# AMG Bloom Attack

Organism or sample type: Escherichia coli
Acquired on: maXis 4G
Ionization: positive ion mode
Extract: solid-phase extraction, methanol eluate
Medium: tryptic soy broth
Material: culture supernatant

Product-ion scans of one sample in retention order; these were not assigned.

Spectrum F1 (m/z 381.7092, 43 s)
{136.0735, 999}
{240.1340, 269}
{215.1339, 250}
{129.1025, 244}
{119.0489, 203}
{181.0971, 197}
{128.0863, 150}
{136.0393, 128}
{287.0518, 125}
{181.9528, 112}
{211.1385, 112}
{380.1878, 112}
{239.1452, 109}
{326.1956, 109}
{138.1313, 103}
{148.0828, 103}
{367.2058, 103}
{107.0482, 100}
{183.0156, 100}
{264.1306, 97}
{283.1320, 97}
{84.0444, 91}

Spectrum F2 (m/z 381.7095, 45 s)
{136.0751, 999}
{181.0970, 209}
{137.0777, 177}
{239.1477, 163}
{257.1648, 157}
{129.0617, 151}
{215.1381, 148}
{254.1471, 145}
{129.1049, 128}
{119.0476, 110}
{332.6823, 110}
{320.0524, 107}
{292.1301, 105}
{85.0844, 102}
{239.1098, 102}
{319.0552, 99}
{182.1029, 96}
{316.0627, 96}
{86.0972, 93}
{351.1580, 93}
{381.7084, 93}
{255.9921, 90}

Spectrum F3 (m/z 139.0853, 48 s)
{139.0838, 999}
{113.0342, 233}
{121.0739, 128}
{119.9510, 68}
{116.9669, 53}

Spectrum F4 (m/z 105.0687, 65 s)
{105.0692, 999}
{79.0549, 172}

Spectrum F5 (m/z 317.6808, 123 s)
{136.0739, 999}
{244.1307, 859}
{129.1013, 681}
{286.1682, 419}
{130.0471, 328}
{147.0733, 328}
{256.1678, 321}
{300.1694, 224}
{244.1707, 201}
{286.6871, 201}
{227.1003, 198}
{137.0782, 175}
{254.1616, 172}
{84.0438, 156}
{86.1033, 133}
{313.0711, 130}
{246.1494, 123}
{245.1752, 110}
{148.0383, 104}
{250.1444, 104}
{158.9887, 101}
{247.1455, 97}

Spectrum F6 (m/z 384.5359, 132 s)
{286.1783, 999}
{363.1776, 929}
{110.0701, 658}
{363.6810, 568}
{315.1547, 500}
{217.1193, 433}
{296.1620, 433}
{155.0932, 425}
{183.1469, 391}
{101.0733, 287}
{249.0960, 273}
{86.0951, 261}
{266.1222, 255}
{259.1417, 241}
{314.1712, 237}
{270.8215, 235}
{84.0432, 187}
{252.1768, 160}
{98.0628, 150}
{301.1526, 148}
{189.1267, 146}
{297.1615, 140}

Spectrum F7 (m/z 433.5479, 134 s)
{388.1698, 999}
{217.1177, 812}
{110.0703, 702}
{314.1729, 561}
{259.0902, 301}
{388.6683, 297}
{86.0934, 292}
{285.0989, 292}
{176.0808, 260}
{193.1027, 242}
{148.0944, 228}
{166.0794, 219}
{296.1599, 214}
{390.6732, 214}
{84.0434, 210}
{389.1761, 210}
{208.1097, 201}
{101.0668, 192}
{310.1459, 187}
{374.6815, 182}
{256.8974, 173}
{324.1521, 173}

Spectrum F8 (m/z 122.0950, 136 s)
{105.0694, 999}
{122.0971, 266}
{115.8725, 32}

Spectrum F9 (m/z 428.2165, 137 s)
{380.1701, 999}
{269.1048, 549}
{217.1120, 386}
{110.0717, 378}
{380.6715, 286}
{314.1741, 267}
{211.1424, 220}
{235.1131, 208}
{397.1677, 208}
{381.1803, 195}
{241.1121, 181}
{324.6548, 164}
{101.0705, 162}
{366.1906, 146}
{181.0947, 136}
{84.0394, 125}
{111.0732, 123}
{314.8397, 121}
{259.1305, 115}
{325.1553, 111}
{86.0942, 109}
{87.0965, 105}

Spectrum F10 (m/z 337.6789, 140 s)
{244.1281, 999}
{143.1164, 896}
{147.0755, 188}
{233.1282, 177}
{130.0493, 176}
{171.1116, 145}
{261.1228, 142}
{227.1028, 132}
{245.1299, 116}
{136.0757, 83}
{84.0432, 81}
{144.1209, 61}
{268.1660, 59}
{115.0854, 51}
{234.1297, 46}
{244.1666, 35}
{169.0965, 25}
{246.1318, 25}
{262.1270, 20}
{197.1301, 20}
{110.0701, 18}
{202.1220, 18}

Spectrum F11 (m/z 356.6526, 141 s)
{334.1414, 999}
{356.6515, 593}
{335.1412, 257}
{292.1281, 208}
{343.1511, 208}
{129.0938, 160}
{348.1362, 156}
{301.1369, 153}
{244.1331, 139}
{338.1977, 139}
{307.0950, 128}
{197.2533, 118}
{210.1315, 118}
{341.1688, 118}
{248.0625, 114}
{302.1395, 114}
{325.1333, 114}
{237.0709, 108}
{256.1111, 108}
{169.1547, 104}
{184.0265, 104}
{84.0390, 101}

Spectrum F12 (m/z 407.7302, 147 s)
{244.1251, 999}
{217.1175, 676}
{311.1942, 540}
{227.1023, 531}
{215.1358, 455}
{147.0753, 438}
{195.1153, 383}
{211.1430, 361}
{230.1267, 344}
{321.1815, 315}
{298.1696, 272}
{286.1443, 264}
{265.1849, 247}
{312.1914, 247}
{187.0694, 238}
{84.0789, 225}
{152.1046, 225}
{183.1460, 221}
{199.0956, 217}
{216.1282, 208}
{197.1241, 204}
{313.1977, 204}

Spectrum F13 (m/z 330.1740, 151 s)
{245.1138, 999}
{217.1321, 605}
{143.1175, 456}
{268.1669, 449}
{171.1123, 391}
{148.0600, 285}
{86.0926, 261}
{227.0990, 247}
{197.1299, 199}
{120.0805, 164}
{316.1661, 152}
{102.0521, 130}
{169.0899, 123}
{136.0740, 109}
{141.0998, 107}
{209.0804, 107}
{328.1551, 102}
{283.1154, 97}
{246.1251, 95}
{228.1057, 88}
{270.1603, 83}
{238.1201, 78}

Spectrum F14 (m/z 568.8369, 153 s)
{230.1125, 999}
{226.1174, 247}
{231.1164, 101}
{213.0858, 100}
{339.2002, 82}
{198.1231, 74}
{129.1016, 71}
{468.2415, 54}
{115.0856, 51}
{86.0959, 44}
{197.1278, 42}
{133.0602, 32}
{84.0800, 31}
{329.1797, 26}
{183.1469, 22}
{200.1732, 22}
{242.1459, 20}
{469.2425, 18}
{340.2048, 17}
{214.1537, 17}
{215.1378, 16}
{371.1896, 16}

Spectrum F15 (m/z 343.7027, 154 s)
{229.1540, 999}
{214.1298, 502}
{142.0976, 306}
{186.1335, 250}
{169.1085, 235}
{112.0856, 203}
{127.0854, 156}
{197.1015, 152}
{120.0801, 135}
{156.0945, 114}
{155.0813, 97}
{157.1091, 71}
{183.1463, 65}
{311.1812, 60}
{230.1578, 51}
{310.1979, 45}
{152.0784, 44}
{215.1274, 41}
{140.0783, 37}
{224.1398, 37}
{187.1344, 33}
{274.1590, 28}

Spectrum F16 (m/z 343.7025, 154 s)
{229.1533, 999}
{142.0964, 378}
{214.1285, 247}
{156.0944, 174}
{169.1087, 152}
{186.1352, 151}
{311.1823, 108}
{112.0865, 97}
{230.1577, 88}
{120.0794, 86}
{197.1020, 82}
{127.0859, 78}
{157.1083, 52}
{155.0799, 52}
{183.1479, 49}
{170.1082, 37}
{217.1331, 34}
{215.1220, 25}
{283.1936, 23}
{154.0964, 23}
{310.1989, 23}
{187.1355, 22}

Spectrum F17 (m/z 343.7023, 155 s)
{229.1533, 999}
{214.1299, 547}
{156.0930, 370}
{142.0948, 354}
{169.1095, 344}
{112.0845, 227}
{311.1841, 189}
{186.1344, 184}
{120.0804, 149}
{127.0851, 140}
{317.0529, 109}
{230.1564, 104}
{97.0781, 86}
{113.0748, 85}
{116.0684, 78}
{121.0754, 73}
{215.1331, 73}
{217.1302, 72}
{229.1109, 72}
{310.2030, 67}
{179.1278, 66}
{140.0754, 65}

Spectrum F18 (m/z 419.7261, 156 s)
{230.1123, 999}
{337.2238, 334}
{365.2214, 287}
{155.0832, 270}
{217.1300, 211}
{120.0814, 202}
{213.0913, 187}
{183.1492, 178}
{338.2256, 126}
{337.1945, 124}
{399.2063, 124}
{231.1151, 123}
{116.0706, 101}
{245.1278, 78}
{347.0896, 75}
{282.1261, 74}
{212.1009, 72}
{86.1000, 70}
{252.1372, 69}
{264.0700, 60}
{341.6580, 58}
{266.0838, 57}

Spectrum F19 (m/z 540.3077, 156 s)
{215.1370, 999}
{200.1384, 835}
{86.0957, 318}
{228.1332, 224}
{183.1465, 182}
{195.1115, 143}
{155.1160, 121}
{216.1408, 120}
{201.1387, 110}
{183.1079, 97}
{417.7399, 97}
{141.0985, 81}
{84.0436, 76}
{418.2412, 72}
{211.1485, 71}
{308.1899, 64}
{409.2351, 59}
{537.2969, 57}
{294.1812, 56}
{316.1938, 56}
{312.1911, 50}
{538.2987, 44}

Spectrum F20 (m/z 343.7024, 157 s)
{229.1552, 999}
{214.1254, 779}
{216.1302, 435}
{120.0707, 398}
{311.1768, 386}
{157.1064, 355}
{112.0867, 349}
{156.0923, 313}
{252.1467, 306}
{136.0755, 300}
{249.1657, 288}
{110.0713, 276}
{169.1126, 270}
{217.1301, 270}
{251.1460, 245}
{139.0853, 233}
{163.0338, 221}
{253.1263, 221}
{325.1558, 208}
{166.0574, 202}
{295.1878, 202}
{127.0833, 196}

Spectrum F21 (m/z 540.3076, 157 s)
{215.1377, 999}
{200.1384, 605}
{228.1335, 196}
{86.0961, 108}
{216.1377, 96}
{409.2394, 91}
{308.1968, 88}
{316.1844, 80}
{418.2408, 75}
{183.1471, 71}
{183.1130, 68}
{155.1170, 64}
{201.1310, 60}
{229.1390, 60}
{141.1047, 58}
{417.7420, 51}
{294.1792, 45}
{312.1942, 44}
{211.1436, 40}
{498.4872, 37}
{126.0908, 35}
{325.1841, 32}

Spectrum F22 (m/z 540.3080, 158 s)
{215.1382, 999}
{200.1378, 579}
{86.0948, 186}
{155.1167, 147}
{228.1360, 130}
{316.1855, 123}
{211.1416, 120}
{216.1401, 118}
{183.1126, 89}
{308.1979, 82}
{230.1114, 81}
{195.1132, 76}
{201.1427, 70}
{417.7365, 68}
{141.1020, 61}
{201.1222, 50}
{183.1461, 49}
{312.1848, 49}
{136.0736, 48}
{310.6714, 47}
{138.0896, 45}
{155.1434, 43}

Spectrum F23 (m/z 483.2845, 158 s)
{215.1390, 999}
{86.0959, 289}
{183.1487, 278}
{211.1469, 231}
{308.1953, 151}
{110.0710, 138}
{417.7471, 120}
{195.0742, 105}
{311.2050, 102}
{329.2148, 98}
{216.1416, 96}
{331.1618, 96}
{418.2406, 91}
{212.1050, 89}
{392.2188, 85}
{391.2283, 78}
{212.1479, 73}
{228.1384, 73}
{294.1675, 73}
{375.6855, 71}
{149.0302, 69}
{246.1209, 69}

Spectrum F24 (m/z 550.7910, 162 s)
{230.1124, 999}
{136.0742, 218}
{365.2177, 184}
{155.0813, 179}
{217.1337, 145}
{235.1424, 142}
{337.2222, 136}
{213.0848, 103}
{263.1379, 102}
{231.1163, 85}
{245.1254, 81}
{399.2017, 58}
{183.1484, 53}
{133.0603, 52}
{120.0796, 50}
{127.0852, 50}
{252.1362, 44}
{338.2248, 42}
{366.2238, 41}
{360.1917, 37}
{86.0959, 25}
{439.1982, 23}

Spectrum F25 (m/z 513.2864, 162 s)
{245.1124, 999}
{171.1480, 282}
{199.1433, 137}
{120.0798, 130}
{455.2646, 127}
{246.1160, 105}
{342.1807, 94}
{217.1329, 90}
{84.0436, 74}
{86.0954, 59}
{472.2901, 53}
{195.1105, 48}
{227.1022, 47}
{292.1643, 43}
{101.0707, 41}
{456.2663, 40}
{486.2728, 37}
{126.0540, 34}
{427.2706, 33}
{172.1503, 30}
{343.1820, 30}
{167.1176, 27}

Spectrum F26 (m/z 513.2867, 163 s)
{245.1126, 999}
{171.1485, 295}
{199.1440, 145}
{455.2652, 119}
{246.1152, 108}
{120.0801, 90}
{342.1812, 89}
{217.1335, 77}
{227.1023, 67}
{472.2890, 57}
{292.1655, 44}
{195.1131, 44}
{84.0432, 41}
{172.1497, 39}
{101.0704, 38}
{486.2697, 35}
{456.2685, 33}
{86.0957, 31}
{355.1633, 27}
{427.2707, 27}
{126.0541, 26}
{209.0933, 26}

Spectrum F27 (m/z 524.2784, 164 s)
{425.2070, 999}
{425.7085, 445}
{171.1484, 210}
{199.1414, 146}
{426.2123, 122}
{377.2115, 87}
{376.6820, 86}
{116.0711, 67}
{197.1314, 67}
{508.2515, 64}
{151.1210, 63}
{229.1451, 57}
{245.1112, 53}
{169.1302, 52}
{296.1953, 46}
{442.2654, 45}
{377.1778, 45}
{377.6837, 43}
{455.2756, 43}
{215.1361, 39}
{172.1517, 38}
{235.0180, 38}

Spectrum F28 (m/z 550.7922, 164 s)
{230.1122, 999}
{136.0748, 227}
{235.1417, 205}
{217.1324, 172}
{365.2130, 172}
{155.0808, 164}
{213.0892, 105}
{337.2228, 103}
{231.1160, 93}
{263.1389, 85}
{245.1276, 83}
{183.1462, 82}
{360.1909, 66}
{399.1982, 47}
{120.0800, 42}
{366.2228, 40}
{338.2281, 39}
{252.1342, 39}
{127.0841, 36}
{86.0957, 36}
{133.0595, 35}
{119.0486, 27}

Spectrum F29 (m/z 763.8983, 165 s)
{244.1286, 999}
{183.1478, 215}
{245.1295, 213}
{147.0765, 194}
{155.0788, 156}
{130.0487, 139}
{213.0852, 132}
{136.0744, 128}
{127.0838, 104}
{217.1280, 102}
{218.1324, 98}
{365.2156, 98}
{86.0987, 95}
{656.3314, 94}
{609.3499, 88}
{235.1531, 84}
{261.1229, 83}
{357.2116, 82}
{263.1371, 80}
{230.1146, 75}
{229.1511, 74}
{226.1177, 63}

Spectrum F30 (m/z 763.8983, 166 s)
{244.1301, 999}
{147.0724, 243}
{245.1283, 236}
{86.0990, 220}
{656.3325, 187}
{230.1116, 182}
{337.2261, 174}
{136.0745, 169}
{155.0817, 150}
{365.2202, 148}
{217.1340, 132}
{282.1078, 130}
{300.1187, 129}
{169.1350, 122}
{240.1724, 119}
{344.1884, 101}
{120.0793, 97}
{314.1837, 87}
{121.0836, 84}
{263.1368, 84}
{183.1491, 82}
{227.1002, 82}

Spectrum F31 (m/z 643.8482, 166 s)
{344.1816, 999}
{227.1000, 358}
{229.1550, 349}
{230.1146, 333}
{244.1290, 308}
{583.3193, 305}
{116.0663, 271}
{216.1207, 268}
{84.0433, 250}
{178.1368, 204}
{229.1242, 204}
{584.3250, 197}
{212.1454, 191}
{180.1012, 188}
{345.1893, 182}
{213.1260, 179}
{183.1479, 173}
{215.1388, 173}
{245.1204, 173}
{150.0874, 170}
{573.9611, 160}
{319.2199, 154}

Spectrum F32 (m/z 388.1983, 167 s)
{171.1478, 999}
{318.1129, 583}
{120.0786, 380}
{172.1545, 233}
{368.6643, 223}
{282.0778, 220}
{386.1720, 216}
{221.0578, 210}
{143.1556, 196}
{260.1292, 186}
{166.0866, 180}
{359.6683, 180}
{369.1812, 180}
{386.1578, 176}
{369.6886, 163}
{199.1482, 160}
{231.1084, 160}
{348.0750, 160}
{229.0521, 153}
{322.1589, 150}
{222.0425, 146}
{305.1590, 146}

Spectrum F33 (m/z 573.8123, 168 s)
{474.7425, 999}
{475.2431, 577}
{475.7454, 157}
{199.1408, 141}
{171.1489, 115}
{120.0812, 103}
{230.1111, 90}
{426.2208, 84}
{426.7166, 84}
{344.1758, 57}
{217.1300, 54}
{227.1041, 49}
{476.2471, 48}
{427.2165, 44}
{480.2446, 41}
{526.2590, 41}
{508.2381, 40}
{215.1381, 40}
{245.1278, 37}
{526.3007, 37}
{396.1520, 35}
{480.2979, 34}

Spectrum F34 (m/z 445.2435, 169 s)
{136.0735, 999}
{383.2296, 667}
{235.1428, 620}
{229.1534, 532}
{399.2020, 463}
{245.1270, 361}
{155.0797, 188}
{217.1322, 184}
{120.0793, 168}
{286.1761, 166}
{384.2319, 145}
{263.1367, 139}
{137.0786, 93}
{127.0835, 79}
{156.0828, 68}
{230.1612, 60}
{400.2104, 60}
{233.1261, 58}
{218.1329, 57}
{264.1405, 56}
{229.1164, 55}
{236.1467, 55}

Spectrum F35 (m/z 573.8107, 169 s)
{474.7439, 999}
{475.2441, 605}
{475.7502, 315}
{171.1491, 292}
{84.0444, 237}
{199.1426, 139}
{526.2844, 137}
{463.2304, 121}
{426.2209, 116}
{118.0833, 112}
{462.2322, 100}
{132.0781, 98}
{120.0770, 96}
{455.2225, 94}
{365.2232, 92}
{476.2694, 92}
{230.1152, 90}
{426.7094, 90}
{167.1203, 80}
{508.2491, 80}
{302.1532, 78}
{220.0984, 76}

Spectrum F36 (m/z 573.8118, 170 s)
{474.7403, 999}
{120.0798, 440}
{230.1149, 406}
{171.1463, 340}
{475.2422, 333}
{425.1981, 270}
{199.1464, 253}
{86.0928, 180}
{183.1482, 177}
{229.1502, 163}
{215.1382, 146}
{472.3518, 139}
{571.2761, 139}
{319.1591, 132}
{346.0592, 125}
{365.2152, 121}
{485.8183, 121}
{403.7202, 118}
{449.2753, 118}
{564.7810, 118}
{361.2015, 114}
{229.0110, 111}

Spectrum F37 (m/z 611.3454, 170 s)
{245.1139, 999}
{120.0797, 704}
{296.1984, 608}
{199.1450, 518}
{171.1489, 486}
{195.1114, 459}
{246.1183, 400}
{344.1832, 386}
{583.3254, 381}
{174.0623, 363}
{455.2610, 281}
{230.1145, 272}
{472.2357, 268}
{185.1608, 245}
{217.1340, 241}
{259.1524, 236}
{318.1593, 227}
{342.1708, 218}
{101.0659, 209}
{197.1285, 200}
{155.0850, 195}
{130.0663, 191}

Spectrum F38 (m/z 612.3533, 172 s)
{174.0656, 999}
{287.1498, 412}
{344.1821, 318}
{259.1545, 248}
{199.1419, 156}
{86.0965, 151}
{245.1052, 129}
{197.1287, 122}
{171.1458, 120}
{126.0544, 108}
{227.0958, 106}
{583.3217, 104}
{328.1244, 97}
{136.0769, 90}
{345.1727, 87}
{230.1246, 85}
{169.1336, 78}
{153.1004, 76}
{199.1115, 75}
{367.2686, 73}
{242.1450, 71}
{473.3030, 68}

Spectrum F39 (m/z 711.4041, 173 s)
{344.1792, 999}
{86.0951, 421}
{199.1060, 360}
{496.3133, 273}
{345.1888, 260}
{227.1042, 253}
{229.1155, 241}
{171.1090, 237}
{298.1727, 237}
{183.1451, 200}
{230.1089, 168}
{583.2964, 162}
{475.7884, 157}
{345.7144, 150}
{497.3175, 148}
{247.1299, 141}
{395.2622, 139}
{120.0797, 134}
{208.1073, 125}
{217.1318, 125}
{455.2632, 123}
{472.2844, 123}

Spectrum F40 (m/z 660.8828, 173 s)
{344.1804, 999}
{197.1279, 328}
{395.2673, 299}
{169.1311, 223}
{227.1034, 219}
{296.2010, 149}
{86.0965, 140}
{345.1865, 133}
{583.3244, 131}
{326.1732, 121}
{342.1852, 119}
{245.1276, 111}
{199.1089, 108}
{230.1109, 90}
{101.0676, 89}
{584.3318, 82}
{84.0429, 81}
{195.1154, 69}
{247.1337, 65}
{198.1306, 62}
{170.1345, 61}
{330.2108, 61}

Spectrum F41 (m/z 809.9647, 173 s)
{360.1909, 999}
{263.1384, 349}
{361.1916, 242}
{199.1030, 100}
{126.0558, 91}
{215.1416, 89}
{638.3423, 89}
{211.1437, 88}
{459.2676, 88}
{124.1085, 86}
{229.1074, 73}
{306.1431, 72}
{325.1830, 72}
{86.0944, 70}
{362.1938, 67}
{476.8293, 67}
{195.1123, 62}
{240.1373, 59}
{497.1624, 59}
{620.3453, 57}
{663.0570, 57}
{409.2443, 56}

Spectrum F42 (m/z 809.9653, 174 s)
{360.1935, 999}
{361.1881, 239}
{263.1357, 233}
{308.1910, 170}
{167.1196, 161}
{126.0536, 139}
{197.1273, 139}
{493.2856, 102}
{392.2467, 96}
{609.3416, 96}
{243.1231, 94}
{413.1137, 88}
{344.1788, 86}
{124.1100, 80}
{155.0807, 80}
{194.1212, 80}
{342.1847, 80}
{562.3285, 78}
{620.3419, 78}
{638.3538, 78}
{169.1285, 76}
{704.9708, 76}

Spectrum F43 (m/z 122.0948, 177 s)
{105.0669, 999}
{106.0704, 114}
{103.0552, 74}
{97.0191, 70}
{81.0323, 49}
{79.0553, 44}
{99.9459, 28}

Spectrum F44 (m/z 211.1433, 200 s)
{211.1410, 999}
{86.0965, 242}
{138.1330, 199}
{98.0559, 135}
{133.9524, 75}
{111.0434, 73}
{116.9914, 73}
{126.0783, 73}
{205.9236, 70}
{114.0947, 67}
{186.9550, 67}
{208.0350, 62}
{209.1258, 62}
{140.1169, 59}
{84.9587, 57}
{156.9726, 57}
{154.0767, 51}
{207.2476, 48}
{169.0780, 43}
{149.9371, 30}

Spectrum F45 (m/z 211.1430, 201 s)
{211.1408, 999}
{183.1455, 116}
{86.0944, 94}
{154.0665, 94}
{169.0649, 94}
{169.0938, 60}
{202.0657, 60}
{98.0575, 58}
{182.1262, 56}
{86.0586, 52}
{155.0729, 47}
{162.0123, 47}
{138.1247, 41}
{154.0430, 41}
{166.0836, 41}
{184.1514, 39}
{114.0920, 37}
{194.1259, 36}
{195.0954, 36}
{110.0658, 34}
{172.9352, 30}

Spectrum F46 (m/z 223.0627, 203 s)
{223.0639, 999}
{209.0095, 635}
{113.9585, 468}
{169.0330, 468}
{202.0461, 385}
{95.0458, 333}
{135.9627, 323}
{97.9692, 291}
{196.9719, 281}
{112.9551, 229}
{176.9847, 229}
{99.9842, 187}
{137.0388, 156}

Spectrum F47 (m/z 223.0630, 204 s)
{160.9918, 999}
{207.0334, 828}
{223.0611, 699}
{141.0181, 357}
{211.9768, 357}
{151.9056, 314}
{118.9976, 300}
{198.9744, 300}
{192.9777, 285}
{200.9671, 285}
{209.0141, 285}
{209.9462, 285}
{177.0084, 257}
{208.9876, 257}
{196.9769, 243}
{184.9930, 157}

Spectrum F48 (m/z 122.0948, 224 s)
{105.0685, 999}
{122.0955, 186}
{106.0765, 66}
{105.0259, 41}

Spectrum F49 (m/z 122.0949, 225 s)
{105.0678, 999}
{122.0971, 231}
{106.0723, 139}
{99.9479, 81}
{105.0291, 75}
{99.0201, 72}
{98.9473, 56}
{108.9525, 53}
{115.9989, 39}

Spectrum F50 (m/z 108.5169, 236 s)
{87.0028, 999}
{96.0078, 656}
{77.9991, 240}
{86.0066, 179}
{95.0103, 157}
{86.0348, 75}
{105.0305, 75}
{106.0126, 75}
{90.9465, 73}
{99.0112, 73}
{95.9629, 58}
{99.9486, 53}
{90.9026, 31}
{95.9799, 27}

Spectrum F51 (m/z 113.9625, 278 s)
{90.9472, 999}
{113.9631, 534}
{108.9506, 186}
{108.0098, 154}
{109.0092, 142}
{83.9735, 97}
{88.0759, 69}
{100.9444, 44}

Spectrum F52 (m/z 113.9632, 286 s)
{90.9472, 999}
{108.9583, 255}
{113.9598, 176}
{89.9987, 150}
{100.9368, 144}

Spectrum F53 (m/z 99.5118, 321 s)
{97.0090, 999}
{88.0019, 525}
{96.0066, 253}
{87.0029, 249}
{90.9450, 115}
{87.9559, 111}
{92.9423, 95}
{88.0666, 71}

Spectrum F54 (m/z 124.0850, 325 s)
{124.0856, 999}
{84.9555, 201}
{119.9600, 112}
{106.0712, 76}
{116.9664, 54}

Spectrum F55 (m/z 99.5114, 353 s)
{97.0098, 999}
{88.0046, 303}
{98.0081, 128}
{80.9719, 109}
{96.9341, 103}
{97.0848, 91}

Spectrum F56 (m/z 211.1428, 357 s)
{211.1409, 999}
{86.0967, 160}
{188.9234, 80}
{184.0820, 78}
{169.0813, 64}
{154.0632, 60}
{87.0624, 42}
{182.9025, 38}

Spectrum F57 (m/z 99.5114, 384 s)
{97.0080, 999}
{88.0027, 307}
{79.0011, 120}
{76.9980, 108}
{74.9379, 61}
{84.9502, 58}

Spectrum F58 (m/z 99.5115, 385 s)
{97.0092, 999}
{88.0039, 379}
{98.0041, 180}
{97.1059, 104}
{88.9998, 79}
{92.9487, 76}

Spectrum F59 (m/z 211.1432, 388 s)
{211.1398, 999}
{86.0960, 214}
{98.0576, 179}
{166.1233, 179}
{136.0863, 159}
{148.9559, 154}
{172.0807, 154}
{135.1152, 144}
{99.0578, 129}
{154.0794, 109}
{184.1555, 109}
{148.9413, 104}
{183.1459, 60}

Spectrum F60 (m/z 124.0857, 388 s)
{124.0850, 999}
{116.9702, 88}
{105.0714, 65}
